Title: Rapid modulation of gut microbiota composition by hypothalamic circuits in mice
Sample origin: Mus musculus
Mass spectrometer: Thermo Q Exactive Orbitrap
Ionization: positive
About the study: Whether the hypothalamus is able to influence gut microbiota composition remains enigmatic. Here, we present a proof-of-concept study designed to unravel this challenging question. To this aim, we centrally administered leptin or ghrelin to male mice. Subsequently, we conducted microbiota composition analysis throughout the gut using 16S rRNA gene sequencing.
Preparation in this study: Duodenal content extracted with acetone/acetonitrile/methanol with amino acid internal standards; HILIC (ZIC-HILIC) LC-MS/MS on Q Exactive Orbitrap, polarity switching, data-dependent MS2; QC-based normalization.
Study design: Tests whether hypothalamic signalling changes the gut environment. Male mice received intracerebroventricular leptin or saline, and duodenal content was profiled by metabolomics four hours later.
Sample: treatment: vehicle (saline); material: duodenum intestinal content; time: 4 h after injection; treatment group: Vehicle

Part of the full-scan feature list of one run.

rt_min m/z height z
2.62 118.0684 1.8e5 -
2.62 284.1602 1.7e5 -
2.62 114.0550 1.7e5 -
2.62 411.2600 1.5e5 -
2.62 512.2673 1.1e5 -
2.62 666.3837 9.6e4 -
2.62 429.2337 9.6e4 -
2.62 173.0849 9.4e4 -
2.62 318.1655 9.4e4 -
2.62 337.2727 9.1e4 -
2.62 348.1471 7.6e4 -
2.62 315.1368 7.1e4 -
2.62 786.5269 6.8e4 -
2.62 160.0967 5.1e4 -
2.62 742.5367 5.0e4 -
2.62 210.1124 4.3e4 -
2.62 208.0967 4.1e4 -
2.62 326.2070 4.0e4 -
2.62 86.0712 4.0e4 -
2.62 112.0869 3.9e4 -
2.68 189.0869 8.0e5 -
2.68 139.0501 1.6e5 -
2.68 282.0824 1.3e5 -
2.68 205.0640 1.2e5 -
2.68 340.2591 1.2e5 -
2.68 401.2388 1.1e5 -
2.68 360.1757 6.4e4 -
2.68 577.2652 5.1e4 -
2.73 510.3283 4.8e5 1
2.73 513.2976 3.1e5 1
2.73 152.0541 2.5e5 -
2.73 430.2946 2.2e5 -
2.73 448.3054 2.1e5 -
2.73 438.2694 2.0e5 -
2.73 494.3108 1.9e5 -
2.73 700.3693 1.4e5 -
2.73 132.0477 1.4e5 -
2.73 309.0746 1.3e5 -
2.73 367.1528 1.2e5 -
2.73 518.3131 9.8e4 -
2.73 397.2436 9.5e4 -
2.73 136.1120 5.1e4 -
2.73 294.0826 5.0e4 -
2.73 222.1486 5.0e4 -
2.73 109.0716 4.0e4 -
2.79 416.2134 1.5e6 1
2.79 130.0499 1.3e6 -
2.79 166.0650 1.1e6 -
2.79 331.2047 8.3e5 1
2.79 433.2401 6.1e5 1
2.79 294.2059 5.5e5 -
2.79 447.2596 2.7e5 -
2.79 300.1914 2.1e5 -
2.79 350.1705 1.9e5 -
2.79 346.1964 1.3e5 -
2.79 171.0762 1.2e5 -
2.79 189.1233 1.0e5 -
2.79 335.2116 6.4e4 -
2.84 184.0603 7.3e5 1
2.84 659.3388 7.0e5 -
2.84 228.0864 5.8e5 -
2.84 201.1233 3.1e5 -
2.84 627.3677 2.4e5 1
2.84 316.1863 2.4e5 -
2.84 245.0951 1.4e5 -
2.84 199.1076 1.1e5 -
2.84 388.2071 1.0e5 -
2.84 718.5375 9.6e4 -
2.84 212.0915 9.6e4 -
2.84 415.2180 7.1e4 -
2.84 746.5685 6.7e4 -
2.84 308.2215 6.3e4 -
2.84 166.0498 5.2e4 -
2.84 494.2567 5.0e4 -
2.84 569.3649 4.9e4 -
2.84 181.0969 4.3e4 -
2.84 222.1346 4.0e4 -
2.84 150.1276 3.7e4 -
2.90 325.2117 1.4e6 1
2.90 163.0578 1.2e6 -
2.90 145.0317 1.0e6 -
2.90 290.1165 7.1e5 -
2.90 229.1180 5.4e5 1
2.90 675.3341 5.2e5 1
2.90 661.3554 4.9e5 -
2.90 327.1004 4.5e5 1
2.90 326.1341 4.4e5 -
2.90 116.0528 3.6e5 -
2.90 163.0558 3.4e5 -
2.90 114.0371 3.1e5 -
2.90 165.0620 3.0e5 -
2.90 431.2319 2.3e5 -
2.90 203.1025 2.2e5 -
2.90 122.0269 2.1e5 -
2.90 382.4400 2.0e5 -
2.90 203.0847 1.7e5 -
2.90 175.1073 1.3e5 -
2.90 228.1227 1.3e5 -
2.90 81.0422 9.1e4 -
2.90 122.0600 7.0e4 -
2.90 380.1922 6.6e4 -
2.90 96.0574 5.9e4 -
2.90 153.1022 5.5e4 -
2.90 116.1070 4.6e4 -
2.90 80.0369 4.3e4 -
2.90 156.0720 3.8e4 -
2.90 164.1070 3.5e4 -
2.95 84.0807 1.6e6 -
2.95 100.0756 1.0e6 -
2.95 482.2935 9.4e5 1
2.95 500.2487 8.9e5 1
2.95 428.2497 5.7e5 1
2.95 83.0398 2.6e5 -
2.95 371.1919 2.3e5 -
2.95 108.0808 7.3e4 -
2.95 182.9852 3.8e4 -
3.01 272.1601 6.3e5 -
3.01 233.1129 5.4e5 -
3.01 210.1486 5.0e5 -
3.01 215.1025 4.5e5 -
3.01 120.0655 3.5e5 -
3.01 343.1969 3.1e5 -
3.01 406.1699 2.8e5 -
3.01 444.2448 8.8e4 -
3.01 556.2970 8.2e4 -
3.01 243.1336 5.2e4 -
3.01 152.0584 4.6e4 -
3.06 208.0602 5.7e5 -
3.06 385.2441 3.0e5 -
3.06 458.2601 1.6e5 -
3.06 375.1293 1.3e5 -
3.06 198.0759 1.3e5 -
3.12 360.3617 1.9e6 -
3.12 137.0457 9.7e5 -
3.12 102.0913 9.5e5 1
3.12 318.3150 9.2e5 -
3.12 83.0812 7.2e5 -
3.12 304.2713 5.4e5 -
3.12 60.0446 4.0e5 -
3.12 83.0803 2.4e5 -
3.12 357.3552 1.1e5 -
3.12 92.0023 8.4e4 -
3.12 93.0447 7.1e4 -
3.12 176.1134 6.5e4 -
3.12 242.1497 5.1e4 -
3.17 76.0735 1.4e6 -
3.17 91.0514 1.1e6 -
3.17 134.0954 8.7e5 -
3.17 290.2842 7.6e5 -
3.17 91.0506 4.1e5 -
3.17 67.0418 3.4e5 -
3.17 616.3291 1.5e5 -
3.17 330.2994 8.5e4 -
3.17 157.0970 7.7e4 -
3.17 107.0603 5.6e4 -
3.17 143.1178 5.4e4 -
3.17 170.0959 4.9e4 -
3.17 97.0760 4.1e4 -
3.22 375.1867 7.2e5 -
3.22 496.3084 4.5e5 1
3.22 288.1547 1.5e5 -
3.22 502.2686 1.0e5 -
3.28 514.2828 1.6e6 1
3.28 496.2718 1.2e6 1
3.28 102.0621 2.4e5 -
3.28 304.1498 2.4e5 -
3.28 240.0686 8.6e4 -
3.28 180.0878 8.6e4 -
3.28 267.1715 7.0e4 -
3.28 226.1646 5.5e4 -
3.28 141.0657 5.2e4 -
3.28 198.1235 4.2e4 -
3.28 114.0626 4.1e4 -
3.28 348.3257 4.0e4 -
3.33 103.0694 1.6e6 -
3.33 61.0269 7.6e5 -
3.33 103.0631 6.6e5 -
3.33 72.0808 5.7e5 -
3.33 574.3152 5.4e5 -
3.33 560.3357 2.8e5 1
3.33 527.3687 2.2e5 1
3.33 510.3440 1.9e5 -
3.33 152.0704 1.9e5 -
3.33 78.0662 1.1e5 -
3.33 226.1589 6.2e4 -
3.33 145.1083 4.2e4 -
3.33 409.3135 3.8e4 -
3.39 130.1589 1.5e6 -
3.39 256.2995 1.2e5 -
3.39 530.2968 1.2e5 -
3.39 290.1535 8.5e4 -
3.39 212.1391 8.2e4 -
3.39 396.3102 7.9e4 -
3.39 201.0868 7.4e4 -
3.39 521.5105 6.6e4 -
3.39 208.1192 5.8e4 -
3.39 203.1025 5.8e4 -
3.39 152.0583 4.7e4 -
3.39 122.0600 3.6e4 -
3.44 170.1174 1.3e6 1
3.44 515.3144 1.3e6 1
3.44 368.3518 1.1e6 1
3.44 320.1270 7.2e5 -
3.44 224.0834 4.6e5 -
3.44 370.3676 4.4e5 -
3.44 357.2127 3.0e5 -
3.44 498.2902 2.8e5 1
3.44 210.1486 2.3e5 -
3.44 480.2773 2.1e5 -
3.44 698.3532 1.5e5 1
3.44 113.0708 1.4e5 -
3.44 397.2441 8.7e4 -
3.44 227.1023 8.6e4 -
3.44 401.2025 7.6e4 -
3.44 403.2180 4.3e4 -
3.44 355.3395 3.4e4 -
3.49 366.3361 1.7e6 1
3.49 423.1976 1.4e6 1
3.49 240.0355 9.8e5 1
3.49 190.0708 5.9e5 -
3.49 283.1032 4.9e5 -
3.49 130.0498 3.6e5 -
3.49 104.0528 3.6e5 -
3.49 220.1000 3.2e5 -
3.49 176.0375 2.4e5 -
3.49 486.2329 2.4e5 -
3.49 714.5061 2.2e5 1
3.49 134.0269 1.5e5 -
3.49 431.2494 1.4e5 -
3.49 742.5372 1.2e5 -
3.49 364.1860 8.4e4 -
3.49 357.1759 4.7e4 -
3.49 168.1230 4.3e4 -
3.49 207.1855 3.9e4 -
3.49 356.3159 3.4e4 -
3.55 180.1381 6.2e5 1
3.55 340.3205 4.1e5 -
3.55 83.0577 4.0e5 -
3.55 272.1236 3.3e5 -
3.55 232.1806 3.3e5 -
3.55 256.2631 2.4e5 -
3.55 320.2943 2.4e5 -
3.55 126.0661 2.2e5 -
3.55 240.1590 2.1e5 -
3.55 364.3203 2.1e5 -
3.55 148.0603 2.0e5 -
3.55 716.5212 1.4e5 1
3.55 395.1665 1.1e5 -
3.55 656.3968 1.1e5 -
3.55 294.2059 7.3e4 -
3.55 244.1289 6.4e4 -
3.55 386.3621 4.8e4 -
3.55 257.1492 4.1e4 -
3.60 258.2788 6.4e5 -
3.60 358.3310 3.2e5 1
3.60 314.3047 2.1e5 -
3.60 486.2917 1.1e5 -
3.60 240.1226 1.0e5 -
3.60 588.2980 1.0e5 -
3.60 759.4349 8.9e4 -
3.60 124.0868 3.7e4 -
3.66 228.2683 1.9e6 1
3.66 428.3882 1.6e6 1
3.66 90.0549 1.4e6 -
3.66 353.0829 1.1e6 1
3.66 228.2319 4.1e5 -
3.66 371.2282 3.7e5 -
3.66 343.1971 3.1e5 -
3.66 140.0705 2.9e5 -
3.66 454.2654 2.3e5 -
3.66 148.0365 2.2e5 -
3.66 331.1605 1.5e5 -
3.66 286.1392 1.2e5 -
3.66 240.1955 1.1e5 -
3.66 393.1509 1.0e5 -
3.66 302.1706 9.7e4 -
3.66 147.9941 7.3e4 -
3.66 399.2236 6.0e4 -
3.66 108.0808 5.2e4 -
3.66 427.2546 4.8e4 -
3.66 276.1011 4.8e4 -
3.66 470.2965 4.4e4 -
3.66 475.2398 4.0e4 -
3.66 164.1068 3.8e4 -
3.71 414.3724 1.5e6 1
3.71 133.0607 1.2e6 -
3.71 230.2475 9.8e5 -
3.71 125.0960 5.6e5 1
3.71 647.3386 5.3e5 1
3.71 131.0160 3.1e5 -
3.71 257.1128 2.6e5 -
3.71 115.0501 2.3e5 -
3.71 154.1225 1.8e5 -
3.71 103.9551 9.6e4 -
3.71 149.0400 8.9e4 -
3.71 102.0371 8.2e4 -
3.71 154.0608 7.0e4 -
3.71 110.0599 6.9e4 -
3.71 151.0464 5.7e4 -
3.71 105.9534 4.4e4 -
3.77 426.3724 5.0e5 1
3.77 234.0791 4.7e5 -
3.77 690.5057 3.9e5 1
3.77 529.2939 3.6e5 -
3.77 718.5373 2.8e5 1
3.77 144.0655 2.5e5 -
3.77 483.2963 2.3e5 -
3.77 144.1746 2.1e5 -
3.77 289.2269 2.1e5 -
3.77 194.1174 2.0e5 -
3.77 412.3569 1.8e5 1
3.77 387.2233 1.6e5 -
3.77 334.1425 1.5e5 -
3.77 424.3567 1.4e5 -
3.77 512.2671 1.1e5 -
3.77 83.0556 1.0e5 -
3.77 83.0511 6.7e4 -
3.77 651.3450 6.5e4 -
3.77 193.1698 5.6e4 -
3.77 196.1331 5.4e4 -
3.77 415.2545 5.3e4 -
3.77 369.2150 4.7e4 -
3.77 189.0691 4.0e4 -
3.77 117.0658 3.5e4 -
3.82 182.1902 1.0e6 -
3.82 137.0457 6.5e5 -
3.82 306.1113 6.3e5 1
3.82 446.2240 3.8e5 1
3.82 60.0447 3.7e5 -
3.82 152.1069 1.9e5 -
3.82 402.1978 1.7e5 1
3.82 498.3245 8.3e4 -
3.82 316.1862 8.2e4 -
3.82 463.2529 7.8e4 -
3.88 416.3882 6.6e5 -
3.88 104.0705 5.2e5 -
3.88 286.1755 1.7e5 -
3.88 419.2241 5.2e4 -
3.93 175.1262 1.6e6 -
3.93 464.2820 9.5e5 1
3.93 482.2929 7.8e5 -
3.93 326.2070 2.0e5 -
3.93 440.2498 1.4e5 -
3.93 533.3253 1.0e5 -
3.93 179.1541 8.7e4 -
3.93 442.2291 8.5e4 -
3.93 196.1079 7.2e4 -
3.93 183.0764 6.9e4 -
3.93 442.2654 6.7e4 -
3.93 389.1846 6.4e4 -
3.93 349.2480 4.9e4 -
3.93 205.1698 4.9e4 -
3.93 164.1433 4.8e4 -
3.93 86.0235 4.5e4 -
3.93 221.1035 4.1e4 -
3.93 415.2182 4.1e4 -
3.93 456.2812 3.9e4 -
3.93 192.1382 3.7e4 -
3.93 522.2855 3.6e4 -
3.93 114.1277 3.5e4 -
3.98 372.3466 5.2e5 1
3.98 342.2998 3.7e5 -
3.98 580.2430 1.3e5 1
3.98 414.2341 1.2e5 -
3.98 403.1639 1.2e5 -
3.98 218.1649 8.6e4 -
3.98 587.3394 8.0e4 -
3.98 129.3309 5.9e4 -
3.98 211.1075 5.5e4 -
3.98 472.2760 4.9e4 -
3.98 95.0572 4.4e4 -
3.98 132.0655 3.7e4 -
3.98 550.3397 3.6e4 -
3.98 196.0968 3.5e4 -
4.04 226.1225 1.4e6 -
4.04 196.1119 3.5e5 -
4.04 545.2924 2.1e5 -
4.04 562.3187 1.3e5 -
4.04 517.3621 1.2e5 -
4.04 402.3571 1.1e5 -
4.04 83.0512 6.6e4 -
4.04 517.3819 4.6e4 -
4.09 122.0963 7.7e5 1
4.09 60.0446 3.9e5 -
4.09 180.1381 2.9e5 -
4.09 358.3309 2.7e5 -
4.09 222.1850 2.2e5 -
4.09 520.3291 1.6e5 -
4.09 330.1654 1.5e5 -
4.09 186.2215 1.3e5 -
4.09 517.3701 1.3e5 1
4.09 184.1120 7.6e4 -
4.09 222.1346 4.6e4 -
4.09 95.0851 3.8e4 -
4.15 227.1387 2.1e5 -
4.15 243.1489 8.8e4 -
4.15 329.1811 5.5e4 -
4.15 601.3184 4.8e4 -
4.15 534.3563 4.6e4 -
4.15 175.1076 4.4e4 -
